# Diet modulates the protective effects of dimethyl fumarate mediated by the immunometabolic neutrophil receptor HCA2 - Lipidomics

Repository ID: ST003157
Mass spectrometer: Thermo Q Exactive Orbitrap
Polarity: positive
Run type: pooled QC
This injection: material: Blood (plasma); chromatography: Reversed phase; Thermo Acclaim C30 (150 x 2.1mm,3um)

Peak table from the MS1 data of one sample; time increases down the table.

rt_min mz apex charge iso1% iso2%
21.53 314.292 1.6e6 - - -
21.58 892.833 9.3e6 1 70 -
21.58 724.606 3.4e6 1 24 -
21.58 2620.336 1.9e6 1 60 -
21.58 938.855 1.7e6 - - -
21.58 923.799 1.6e6 - - -
21.58 856.813 1.0e6 - - -
21.62 836.806 9.4e6 - - -
21.62 1043.953 7.4e6 1 79 29
21.62 591.571 7.1e6 1 47 -
21.62 944.863 6.8e6 1 77 -
21.62 1978.805 6.6e6 1 67 -
21.62 1994.752 5.9e6 1 171 -
21.62 866.817 5.3e6 1 62 -
21.62 563.540 3.7e6 - - -
21.62 841.761 3.6e6 1 59 -
21.62 1977.800 3.0e6 - - -
21.62 2015.814 2.4e6 1 162 -
21.62 495.440 1.1e6 - - -
21.62 996.891 7.4e5 - - -
21.62 687.546 6.0e5 - - -
21.67 810.791 9.3e6 - - -
21.67 685.589 8.9e6 1 63 -
21.67 589.555 7.4e6 - - -
21.67 537.524 6.8e6 1 39 -
21.67 867.778 6.0e6 1 52 -
21.67 1372.189 6.0e6 1 96 60
21.67 970.880 5.5e6 1 68 -
21.67 1952.789 3.7e6 - - -
21.67 893.794 3.6e6 1 57 -
21.67 744.665 2.2e6 - - -
21.67 2022.780 2.1e6 - - -
21.67 634.585 1.5e6 - - -
21.67 1928.781 1.3e6 - - -
21.67 830.800 1.0e6 - - -
21.67 576.507 9.3e5 - - -
21.67 664.458 7.0e5 - - -
21.72 963.835 9.1e6 1 56 -
21.72 1277.189 7.7e6 - - -
21.72 914.854 7.5e6 1 70 -
